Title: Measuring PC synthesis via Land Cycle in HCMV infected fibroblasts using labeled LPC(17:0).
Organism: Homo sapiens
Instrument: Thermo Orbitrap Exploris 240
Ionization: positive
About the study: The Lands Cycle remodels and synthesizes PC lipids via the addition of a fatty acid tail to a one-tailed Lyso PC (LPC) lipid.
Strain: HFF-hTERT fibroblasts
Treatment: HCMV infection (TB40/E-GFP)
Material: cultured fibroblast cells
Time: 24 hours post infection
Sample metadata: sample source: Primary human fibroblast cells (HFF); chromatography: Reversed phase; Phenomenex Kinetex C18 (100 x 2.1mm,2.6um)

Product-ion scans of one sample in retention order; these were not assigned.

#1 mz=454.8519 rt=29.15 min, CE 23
55.9912 999
84.9136 873
116.0685 900
161.9013 864
182.9441 753

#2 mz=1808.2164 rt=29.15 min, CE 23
175.6579 709
187.5683 689
202.0888 999
265.1136 601
290.5150 837
314.2823 644
316.7391 681
369.9679 745
378.1849 661
463.1035 665
627.5632 652
788.0784 660
823.2679 680
937.1013 689

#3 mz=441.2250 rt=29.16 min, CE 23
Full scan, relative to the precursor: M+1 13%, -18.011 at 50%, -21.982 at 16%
68.9237 40
105.0132 58
396.4258 48
441.2246 999

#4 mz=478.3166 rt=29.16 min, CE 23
61.0342 852
62.1956 864
63.5771 999
85.5403 886
91.8113 939
124.9856 969
223.5077 980
379.7337 945

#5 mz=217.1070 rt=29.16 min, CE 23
74.1036 199
120.9060 185
136.0064 173
155.0706 477
217.1066 999

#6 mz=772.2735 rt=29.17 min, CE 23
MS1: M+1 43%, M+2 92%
89.9833 811
92.0155 887
288.2643 816
295.1044 797
313.1137 996
454.8887 999

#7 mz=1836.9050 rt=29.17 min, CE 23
169.9413 781
208.7522 862
226.6378 857
354.2669 806
546.6502 999

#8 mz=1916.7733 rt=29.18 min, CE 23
190.7088 745
190.9474 706
292.1349 780
316.5120 756
814.4207 896
1461.5742 999
1486.2954 884

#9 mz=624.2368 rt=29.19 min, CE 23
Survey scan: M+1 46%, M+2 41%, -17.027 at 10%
170.8561 856
239.0955 949
295.1022 869
320.8670 919
418.2402 999
448.6759 943

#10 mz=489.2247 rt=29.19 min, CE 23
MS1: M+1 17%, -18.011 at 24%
58.0641 67
76.0061 67
185.7845 67
196.0218 63
214.1198 70
219.7656 65
258.0585 57
418.9948 116
489.2256 999

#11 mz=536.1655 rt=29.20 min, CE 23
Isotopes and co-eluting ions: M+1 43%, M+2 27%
89.9793 273
281.0515 257
299.0616 999
368.7450 300
415.0366 365
503.1074 528

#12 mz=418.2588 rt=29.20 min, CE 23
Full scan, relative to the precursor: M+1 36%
88.9781 978
179.8176 714
233.2706 786
233.9690 769
282.9056 999
295.7875 745
344.2589 759

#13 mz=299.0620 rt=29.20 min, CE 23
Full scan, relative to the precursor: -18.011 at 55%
56.0545 658
61.0725 719
85.9676 746
153.9933 637
222.0832 697
225.1279 899
265.1264 596
299.0616 999

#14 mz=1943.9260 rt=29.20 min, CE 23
202.0887 999
262.5100 479
308.2101 534
550.2155 512
862.9647 496

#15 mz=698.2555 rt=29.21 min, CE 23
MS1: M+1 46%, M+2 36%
110.8757 453
237.7290 416
239.0940 721
265.7492 393
266.7218 427
295.1042 461
306.0234 425
331.3404 511
369.1221 999
444.8552 513
525.2625 429
556.1329 436

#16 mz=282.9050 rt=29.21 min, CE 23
106.1026 826
159.0072 918
253.9513 896
274.2632 999

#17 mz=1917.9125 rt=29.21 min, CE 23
152.6245 692
194.8637 612
253.5759 605
277.7854 593
299.3564 658
506.1916 665
696.1296 676
987.1777 838
1318.0656 711
1703.7339 999

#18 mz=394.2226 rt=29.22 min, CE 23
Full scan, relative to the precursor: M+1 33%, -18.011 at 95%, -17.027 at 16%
78.0995 550
88.9787 472
99.0471 486
116.9700 485
162.0779 619
188.8533 478
202.0889 999
333.7032 548

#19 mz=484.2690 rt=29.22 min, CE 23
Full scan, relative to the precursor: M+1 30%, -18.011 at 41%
57.0056 470
71.9315 441
118.0413 429
125.0824 404
143.8633 547
291.2294 501
349.6603 463
484.2742 999

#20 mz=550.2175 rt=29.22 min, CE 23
58.6264 601
63.5952 484
92.7060 560
96.3141 500
128.3384 491
150.3001 461
158.5297 511
201.6923 629
202.0889 999
281.6417 505
307.7920 543
421.9340 622

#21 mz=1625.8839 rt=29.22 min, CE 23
151.2752 818
168.9293 963
196.1499 878
256.1554 837
325.5411 866
377.3053 851
437.9840 875
497.5043 739
1153.6846 999

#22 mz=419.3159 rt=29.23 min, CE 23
195.8796 999
276.0342 731
361.1671 689
369.2487 730

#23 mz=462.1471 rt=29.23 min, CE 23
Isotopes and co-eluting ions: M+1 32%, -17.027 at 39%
56.5462 539
63.3062 514
76.8263 619
105.8131 550
133.4247 505
190.7829 555
193.2731 537
202.0657 999
355.1344 567

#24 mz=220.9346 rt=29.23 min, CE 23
90.9766 999
99.0516 200
103.0891 167
177.1194 190
193.1223 191

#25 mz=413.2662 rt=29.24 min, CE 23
94.9419 118
97.9523 133
136.0520 115
173.8480 116
181.0749 120
413.2664 999

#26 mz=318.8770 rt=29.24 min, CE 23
53.2641 562
58.4478 449
103.2193 486
140.3962 565
143.9599 513
174.8734 495
202.0656 999
250.5353 562

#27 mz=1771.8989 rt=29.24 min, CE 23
155.3302 829
181.4059 828
230.5330 796
279.6871 819
303.6900 745
398.6234 801
406.1759 894
430.4507 842
582.9811 878
635.8164 835
888.3452 921
1713.9772 999

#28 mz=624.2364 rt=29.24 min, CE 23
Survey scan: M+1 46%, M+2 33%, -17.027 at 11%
68.9536 904
82.8931 999
91.9940 899
308.0580 899
313.1307 972

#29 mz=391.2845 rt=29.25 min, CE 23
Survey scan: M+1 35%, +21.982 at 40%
74.9612 959
78.9445 953
83.8817 880
90.9202 937
91.0573 935
106.9257 900
345.6638 999

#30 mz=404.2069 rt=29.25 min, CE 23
54.0411 861
56.9301 767
88.9781 999
97.1266 867
100.1245 789
155.0849 818
215.2141 782
262.1698 829
